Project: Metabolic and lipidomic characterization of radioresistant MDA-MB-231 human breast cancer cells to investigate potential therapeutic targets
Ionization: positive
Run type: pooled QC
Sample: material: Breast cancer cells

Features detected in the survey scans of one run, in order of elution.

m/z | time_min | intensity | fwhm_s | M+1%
1009.3 | 1.42 | 3.5e4 | 11 | -
610.0 | 1.42 | 3.4e4 | 8 | -
791.1 | 1.42 | 2.0e4 | 11 | -
1100.7 | 1.42 | 1.9e4 | 1 | -
844.3 | 1.42 | 1.8e4 | 1 | -
744.5 | 1.42 | 1.7e4 | 5 | -
1038.1 | 1.42 | 1.7e4 | 3 | -
812.7 | 1.42 | 1.7e4 | 6 | -
1007.5 | 1.42 | 2.0e4 | 2 | -
762.9 | 1.42 | 2.0e4 | 2 | -
614.0 | 1.42 | 1.8e4 | 2 | -
608.7 | 1.42 | 3.6e4 | 10 | -
576.2 | 1.42 | 2.4e4 | 9 | -
756.6 | 1.42 | 1.9e4 | 5 | -
831.1 | 1.42 | 1.7e4 | 7 | -
611.4 | 1.42 | 3.4e4 | 2 | -
810.4 | 1.42 | 2.4e4 | 2 | -
792.4 | 1.42 | 2.4e4 | 3 | -
1168.5 | 1.42 | 2.1e4 | 5 | -
747.5 | 1.42 | 2.1e4 | 6 | -
705.2 | 1.42 | 2.0e4 | 2 | -
797.1 | 1.42 | 1.8e4 | 8 | -
701.8 | 1.42 | 1.8e4 | 3 | -
562.5 | 1.42 | 1.7e4 | 3 | -
720.9 | 1.43 | 2.7e4 | 5 | 53
762.4 | 1.43 | 2.7e4 | 2 | 68
943.9 | 1.43 | 2.0e4 | 7 | -
1168.9 | 1.43 | 1.9e4 | 2 | -
691.2 | 1.43 | 1.8e4 | 1 | -
843.1 | 1.43 | 1.8e4 | 4 | -
733.6 | 1.43 | 3.1e4 | 8 | -
798.4 | 1.43 | 2.7e4 | 9 | -
614.8 | 1.43 | 2.1e4 | 6 | 58
831.4 | 1.43 | 1.8e4 | 4 | -
833.1 | 1.43 | 2.9e4 | 9 | -
895.1 | 1.43 | 2.7e4 | 4 | -
834.9 | 1.43 | 2.6e4 | 14 | -
783.7 | 1.43 | 2.6e4 | 4 | -
1037.8 | 1.43 | 2.5e4 | 3 | -
1035.5 | 1.43 | 2.5e4 | 3 | -
627.1 | 1.43 | 2.2e4 | 8 | -
747.7 | 1.43 | 1.8e4 | 3 | -
608.2 | 1.43 | 2.7e4 | 3 | -
616.9 | 1.43 | 2.5e4 | 3 | -
768.2 | 1.43 | 2.4e4 | 2 | -
810.4 | 1.43 | 2.4e4 | 11 | -
733.2 | 1.43 | 2.3e4 | 2 | -
768.6 | 1.43 | 2.1e4 | 2 | -
1071.8 | 1.43 | 1.8e4 | 2 | -
833.0 | 1.44 | 3.3e4 | 6 | -
792.5 | 1.44 | 3.1e4 | 3 | -
537.1 | 1.44 | 2.2e4 | 7 | -
625.3 | 1.44 | 2.2e4 | 4 | -
840.1 | 1.44 | 2.0e4 | 6 | -
793.1 | 1.44 | 1.9e4 | 14 | -
566.9 | 1.44 | 1.8e4 | 5 | -
824.7 | 1.44 | 2.5e4 | 7 | -
622.8 | 1.44 | 2.2e4 | 12 | -
619.2 | 1.44 | 1.8e4 | 2 | -
644.7 | 1.44 | 1.7e4 | 1 | -
577.9 | 1.44 | 2.7e4 | 4 | -
626.7 | 1.44 | 2.5e4 | 3 | -
1168.4 | 1.44 | 2.3e4 | 8 | -
824.5 | 1.44 | 2.1e4 | 2 | -
833.5 | 1.44 | 2.0e4 | 2 | -
626.1 | 1.44 | 2.0e4 | 8 | -
616.3 | 1.44 | 1.9e4 | 3 | -
576.6 | 1.44 | 3.1e4 | 12 | -
592.7 | 1.44 | 2.7e4 | 4 | -
576.4 | 1.44 | 2.5e4 | 6 | -
564.1 | 1.44 | 2.5e4 | 5 | -
1008.7 | 1.44 | 2.0e4 | 2 | -
522.8 | 1.44 | 1.9e4 | 6 | -
897.2 | 1.44 | 1.9e4 | 2 | -
615.4 | 1.44 | 1.8e4 | 1 | -
983.3 | 1.44 | 1.8e4 | 3 | 65
565.0 | 1.44 | 1.7e4 | 5 | -
798.2 | 1.44 | 1.7e4 | 1 | -
785.5 | 1.44 | 3.1e4 | 4 | -
746.3 | 1.44 | 2.6e4 | 1 | -
780.4 | 1.44 | 2.0e4 | 10 | -
591.0 | 1.44 | 1.9e4 | 9 | -
769.6 | 1.44 | 1.9e4 | 1 | 79
580.9 | 1.44 | 1.8e4 | 5 | -
480.7 | 1.44 | 1.7e4 | 4 | -
763.6 | 1.44 | 1.7e4 | 3 | -
594.4 | 1.45 | 3.5e4 | 9 | -
609.4 | 1.45 | 2.6e4 | 5 | -
685.2 | 1.45 | 2.4e4 | 8 | -
504.7 | 1.45 | 2.0e4 | 5 | -
1038.3 | 1.45 | 1.8e4 | 5 | -
987.7 | 1.45 | 1.7e4 | 1 | -
610.2 | 1.45 | 3.6e4 | 14 | -
772.5 | 1.45 | 2.1e4 | 6 | -
763.1 | 1.45 | 1.9e4 | 2 | -
1038.9 | 1.45 | 1.8e4 | 9 | -
606.6 | 1.45 | 1.8e4 | 3 | -
721.4 | 1.45 | 3.3e4 | 6 | 42
814.3 | 1.45 | 2.2e4 | 2 | -
1036.2 | 1.45 | 2.2e4 | 4 | -
626.4 | 1.45 | 1.8e4 | 4 | -
816.5 | 1.45 | 3.2e4 | 2 | -
895.5 | 1.45 | 3.0e4 | 4 | -
748.4 | 1.45 | 2.7e4 | 3 | 55
814.9 | 1.45 | 2.5e4 | 9 | -
985.3 | 1.45 | 2.3e4 | 6 | -
580.1 | 1.45 | 1.7e4 | 2 | -
734.5 | 1.46 | 3.3e4 | 7 | 46
808.5 | 1.46 | 2.4e4 | 6 | 73
797.8 | 1.46 | 2.2e4 | 4 | -
1069.6 | 1.46 | 2.1e4 | 1 | -
813.7 | 1.46 | 2.0e4 | 5 | -
611.1 | 1.46 | 3.6e4 | 1 | -
1035.6 | 1.46 | 3.2e4 | 6 | -
784.3 | 1.46 | 2.5e4 | 1 | -
641.2 | 1.46 | 2.4e4 | 9 | -
811.6 | 1.46 | 2.2e4 | 7 | -
485.2 | 1.46 | 1.8e4 | 2 | -
593.6 | 1.46 | 2.6e4 | 2 | -
1169.4 | 1.46 | 2.5e4 | 6 | 58
825.2 | 1.46 | 2.5e4 | 5 | -
776.3 | 1.46 | 2.3e4 | 7 | -
641.0 | 1.46 | 2.2e4 | 15 | -
896.6 | 1.46 | 2.6e4 | 15 | 49
532.6 | 1.46 | 2.3e4 | 1 | -
1041.0 | 1.46 | 2.0e4 | 2 | -
791.1 | 1.46 | 1.8e4 | 7 | -
919.1 | 1.46 | 1.7e4 | 4 | -
484.8 | 1.46 | 1.7e4 | 5 | -
960.2 | 1.46 | 1.7e4 | 2 | -
1009.4 | 1.46 | 3.5e4 | 6 | -
805.1 | 1.46 | 3.3e4 | 2 | -
746.9 | 1.46 | 2.6e4 | 3 | -
774.8 | 1.46 | 2.5e4 | 15 | -
608.0 | 1.46 | 2.5e4 | 3 | -
822.8 | 1.46 | 2.4e4 | 9 | -
806.5 | 1.46 | 2.2e4 | 10 | -
796.5 | 1.46 | 2.0e4 | 7 | -
600.8 | 1.46 | 1.8e4 | 4 | -
707.5 | 1.46 | 1.7e4 | 10 | -
759.2 | 1.47 | 3.6e4 | 13 | -
613.0 | 1.47 | 2.7e4 | 12 | -
612.5 | 1.47 | 2.3e4 | 3 | -
835.2 | 1.47 | 2.2e4 | 10 | 47
687.6 | 1.47 | 2.0e4 | 7 | -
688.0 | 1.47 | 1.9e4 | 7 | -
607.0 | 1.47 | 1.8e4 | 1 | -
769.4 | 1.47 | 1.8e4 | 5 | -
599.2 | 1.47 | 1.9e4 | 3 | -
783.0 | 1.47 | 1.8e4 | 1 | -
623.3 | 1.47 | 2.1e4 | 11 | -
611.4 | 1.47 | 2.8e4 | 3 | -
832.3 | 1.47 | 2.7e4 | 12 | -
600.6 | 1.47 | 1.9e4 | 11 | -
592.9 | 1.47 | 3.6e4 | 11 | -
730.6 | 1.47 | 2.6e4 | 1 | -
833.9 | 1.47 | 2.5e4 | 1 | -
684.0 | 1.47 | 2.4e4 | 7 | 63
752.3 | 1.47 | 2.2e4 | 1 | -
721.7 | 1.47 | 1.9e4 | 1 | -
811.8 | 1.47 | 1.9e4 | 1 | -
1027.5 | 1.47 | 1.8e4 | 1 | -
1054.1 | 1.47 | 1.8e4 | 3 | -
812.5 | 1.47 | 1.7e4 | 4 | -
814.7 | 1.48 | 2.3e4 | 2 | -
1039.3 | 1.48 | 2.0e4 | 5 | 50
1037.5 | 1.48 | 1.8e4 | 1 | -
828.3 | 1.48 | 1.8e4 | 2 | -
632.7 | 1.48 | 1.8e4 | 1 | -
703.3 | 1.48 | 2.3e4 | 5 | -
735.5 | 1.48 | 2.1e4 | 4 | -
793.4 | 1.48 | 1.9e4 | 4 | -
591.4 | 1.48 | 1.9e4 | 3 | -
671.0 | 1.48 | 1.9e4 | 9 | -
766.4 | 1.48 | 1.8e4 | 4 | -
600.9 | 1.48 | 1.7e4 | 3 | -
686.0 | 1.48 | 1.7e4 | 3 | -
718.6 | 1.48 | 2.9e4 | 2 | -
768.5 | 1.48 | 2.5e4 | 9 | -
707.5 | 1.48 | 2.2e4 | 6 | -
624.8 | 1.48 | 2.1e4 | 2 | -
597.3 | 1.48 | 1.9e4 | 1 | -
750.3 | 1.48 | 1.8e4 | 5 | -
841.1 | 1.48 | 1.8e4 | 2 | -
608.7 | 1.48 | 3.4e4 | 2 | -
612.9 | 1.48 | 2.6e4 | 6 | -
1013.9 | 1.48 | 2.5e4 | 2 | -
1008.8 | 1.48 | 2.2e4 | 3 | -
1035.0 | 1.48 | 2.2e4 | 6 | -
795.5 | 1.48 | 2.0e4 | 14 | -
985.4 | 1.48 | 2.0e4 | 1 | -
748.5 | 1.48 | 1.9e4 | 2 | -
747.6 | 1.48 | 1.9e4 | 4 | -
598.8 | 1.48 | 1.8e4 | 4 | -
748.2 | 1.48 | 1.8e4 | 3 | -
1007.6 | 1.48 | 1.7e4 | 1 | 76
762.5 | 1.49 | 3.6e4 | 2 | -
508.5 | 1.49 | 2.7e4 | 2 | -
817.9 | 1.49 | 2.6e4 | 5 | -
783.6 | 1.49 | 2.6e4 | 2 | -
